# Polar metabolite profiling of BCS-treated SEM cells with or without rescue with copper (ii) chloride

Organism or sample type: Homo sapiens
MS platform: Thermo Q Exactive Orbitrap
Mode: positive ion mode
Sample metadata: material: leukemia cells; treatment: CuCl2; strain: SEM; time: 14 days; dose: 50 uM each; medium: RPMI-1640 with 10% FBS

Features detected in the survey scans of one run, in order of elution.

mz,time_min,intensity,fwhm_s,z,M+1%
181.026,2.58,8.3e5,11,-,-
124.076,2.58,4.7e5,14,-,-
198.053,2.58,1.6e5,11,-,-
222.052,2.58,8.9e4,8,-,-
328.011,2.58,8.1e4,48,-,-
135.081,2.58,7.6e4,14,-,-
523.299,2.58,6.9e4,15,-,-
239.055,2.61,6.3e5,14,-,-
297.107,2.61,2.9e5,8,-,-
172.097,2.61,2.3e5,23,-,-
169.133,2.61,2.2e5,29,-,-
284.112,2.61,1.2e5,9,-,-
239.079,2.61,1.1e5,9,-,-
270.148,2.61,9.8e4,47,-,-
537.191,2.61,7.4e4,29,-,-
298.127,2.61,6.9e4,9,-,-
191.143,2.61,6.6e4,14,-,-
227.055,2.63,6.9e5,14,-,-
261.037,2.63,5.8e5,12,-,-
277.010,2.63,4.0e5,12,-,-
166.050,2.63,2.2e5,15,-,-
215.055,2.63,1.1e5,12,-,-
110.060,2.66,4.1e5,15,-,-
126.055,2.66,2.3e5,12,-,-
249.037,2.66,1.5e5,12,-,-
98.060,2.66,1.4e5,11,-,-
342.117,2.66,1.4e5,9,-,-
195.065,2.66,1.3e5,14,-,-
260.185,2.66,8.9e4,23,-,-
208.016,2.68,5.1e5,27,-,-
162.055,2.68,2.7e5,12,-,-
140.034,2.68,2.5e5,18,-,-
210.013,2.68,1.7e5,27,-,-
235.154,2.68,7.7e4,55,-,-
116.016,2.71,3.6e5,33,-,-
232.081,2.71,1.5e5,14,-,-
279.047,2.71,1.1e5,11,-,-
299.951,2.71,9.1e4,12,-,-
684.196,2.71,7.3e4,11,-,-
89.060,2.73,6.8e5,18,-,-
123.055,2.73,4.1e5,15,-,-
198.076,2.73,3.8e5,14,-,-
127.050,2.73,2.7e5,12,-,-
307.045,2.73,1.4e5,17,-,-
295.210,2.73,8.4e4,23,-,-
194.081,2.76,8.1e5,33,1,11
294.054,2.76,4.1e5,23,-,-
170.045,2.76,2.0e5,17,-,-
191.082,2.76,1.1e5,14,-,-
183.113,2.76,1.0e5,48,-,-
188.055,2.76,9.8e4,15,-,-
294.205,2.76,7.6e4,21,-,-
141.102,2.76,6.7e4,15,-,-
130.086,2.78,5.3e5,21,-,-
366.074,2.78,4.1e5,33,-,-
138.055,2.78,2.0e5,68,-,-
178.050,2.78,1.0e5,21,-,-
569.009,2.78,9.9e4,17,-,-
133.101,2.78,7.1e4,20,-,-
100.076,2.81,7.9e5,38,-,-
124.063,2.81,3.0e5,15,-,-
86.060,2.81,2.6e5,77,-,-
165.048,2.81,2.0e5,14,-,-
131.082,2.81,1.9e5,12,-,-
223.096,2.81,1.5e5,21,-,-
182.045,2.81,1.1e5,12,-,-
136.100,2.81,1.0e5,12,-,-
120.081,2.81,9.5e4,17,-,-
311.178,2.81,8.4e4,55,-,-
109.076,2.81,7.8e4,23,-,-
242.175,2.81,7.5e4,24,-,-
184.133,2.81,7.1e4,14,-,-
211.060,2.83,9.6e4,23,-,-
195.029,2.83,8.7e4,6,-,-
178.098,2.83,8.7e4,20,-,-
307.037,2.83,7.7e4,14,-,-
227.066,2.86,5.6e5,23,-,-
568.989,2.86,2.6e5,21,-,-
489.089,2.86,1.9e5,14,-,-
154.044,2.86,1.4e5,93,-,-
175.054,2.86,1.0e5,12,-,-
255.097,2.86,7.9e4,18,-,-
165.102,2.86,7.8e4,21,-,-
265.070,2.88,3.6e5,11,-,-
128.143,2.88,3.4e5,116,-,-
461.358,2.88,3.1e5,103,1,27
219.026,2.88,2.3e5,12,-,-
155.034,2.88,1.7e5,18,-,-
180.066,2.88,1.6e5,26,-,-
113.107,2.88,1.4e5,70,-,-
435.218,2.88,1.1e5,24,-,-
302.243,2.88,1.1e5,14,-,-
522.251,2.88,1.0e5,73,-,-
610.179,2.88,7.9e4,45,-,-
128.953,2.88,7.6e4,41,-,-
191.143,2.88,7.1e4,9,-,-
211.144,2.88,7.0e4,15,-,-
412.388,2.88,6.9e4,40,-,-
298.096,2.91,6.1e5,12,-,-
169.050,2.91,3.2e5,17,-,-
349.109,2.91,1.9e5,26,-,-
229.034,2.91,1.4e5,14,-,-
338.080,2.91,1.3e5,24,-,-
136.062,2.91,1.2e5,48,-,-
174.076,2.91,1.1e5,21,-,-
133.076,2.91,1.1e5,14,-,-
155.118,2.91,9.9e4,36,-,-
155.071,2.91,9.2e4,18,-,-
157.086,2.91,8.4e4,36,-,-
197.129,2.91,6.7e4,8,-,-
151.021,2.91,6.5e4,26,-,-
208.154,2.93,5.2e5,14,-,-
132.066,2.93,4.4e5,8,-,-
307.099,2.93,3.0e5,27,-,-
157.061,2.93,2.8e5,11,-,-
184.060,2.93,2.7e5,23,-,-
355.004,2.93,2.5e5,24,-,-
144.066,2.93,2.2e5,71,-,-
190.050,2.93,2.2e5,110,-,-
211.071,2.93,1.9e5,24,-,-
197.092,2.93,1.9e5,27,-,-
192.069,2.93,1.8e5,23,-,-
433.145,2.93,1.4e5,15,-,-
182.092,2.93,1.2e5,21,-,-
235.107,2.93,1.2e5,11,-,-
296.087,2.93,9.6e4,18,-,-
375.143,2.93,8.9e4,9,-,-
111.092,2.93,8.8e4,29,-,-
159.113,2.93,8.2e4,67,-,-
314.180,2.93,7.8e4,20,-,-
475.073,2.96,6.8e5,18,1,25
355.062,2.96,6.0e5,12,1,23
153.066,2.96,5.4e5,12,-,-
134.081,2.96,4.8e5,15,-,-
74.060,2.96,4.7e5,23,-,-
168.066,2.96,4.0e5,14,-,-
196.061,2.96,2.7e5,29,-,-
324.064,2.96,2.5e5,27,-,-
140.071,2.96,2.4e5,15,-,-
157.049,2.96,2.2e5,31,-,-
166.086,2.96,2.2e5,24,-,-
72.044,2.96,1.5e5,11,-,-
184.097,2.96,1.5e5,15,-,-
218.081,2.96,1.3e5,21,-,-
110.071,2.96,1.1e5,9,-,-
131.118,2.96,9.6e4,39,-,-
152.082,2.96,7.7e4,18,-,-
159.157,2.96,7.2e4,24,-,-
256.175,2.96,7.1e4,15,-,-
100.039,2.96,6.7e4,9,-,-
213.112,2.96,6.2e4,8,-,-
163.039,2.98,8.2e5,11,1,10
181.050,2.98,8.0e5,25,-,-
170.118,2.98,3.4e5,45,-,-
135.055,2.98,2.0e5,12,-,-
202.107,2.98,9.7e4,51,-,-
403.304,2.98,7.3e4,20,-,-
112.087,3.01,1.3e5,89,-,-
110.060,3.01,1.1e5,24,-,-
189.087,3.01,1.1e5,15,-,-
139.039,3.01,1.0e5,30,-,-
253.191,3.01,8.3e4,16,-,-
150.055,3.01,8.1e4,34,-,-
159.076,3.01,7.6e4,12,-,-
123.040,3.01,6.4e4,15,-,-
143.082,3.03,1.3e5,27,-,-
270.115,3.03,1.3e5,58,-,-
90.055,3.03,1.1e5,15,-,-
200.056,3.03,1.0e5,18,-,-
114.055,3.03,6.9e4,19,-,-
142.043,3.06,8.8e4,10,-,-
185.027,3.06,7.8e4,13,-,-
235.080,3.06,7.5e4,9,-,-
295.210,3.06,7.4e4,22,-,-
235.060,3.08,1.7e5,15,-,-
387.104,3.08,1.5e5,18,-,-
504.887,3.08,1.3e5,12,-,-
391.960,3.08,6.8e4,11,-,-
246.170,3.11,4.4e5,24,-,-
203.175,3.11,3.7e5,43,-,-
125.017,3.11,1.9e5,13,-,-
165.066,3.11,1.2e5,39,-,-
202.144,3.11,8.0e4,12,-,-
537.020,3.11,7.5e4,24,-,-
97.040,3.13,8.3e4,9,-,-
409.014,3.16,2.0e5,30,-,-
167.093,3.16,1.8e5,18,-,-
120.066,3.16,1.2e5,19,-,-
326.086,3.16,1.1e5,9,-,-
75.055,3.16,1.0e5,72,-,-
261.121,3.16,9.0e4,42,-,-
169.122,3.16,7.9e4,19,-,-
279.179,3.16,6.9e4,7,-,-
354.151,3.16,6.1e4,13,-,-
247.021,3.18,7.2e5,10,-,-
262.995,3.18,6.5e5,10,1,12
471.052,3.18,1.4e5,7,-,-
430.996,3.18,1.1e5,21,-,-
693.987,3.18,9.7e4,19,-,-
213.076,3.18,9.1e4,9,-,-
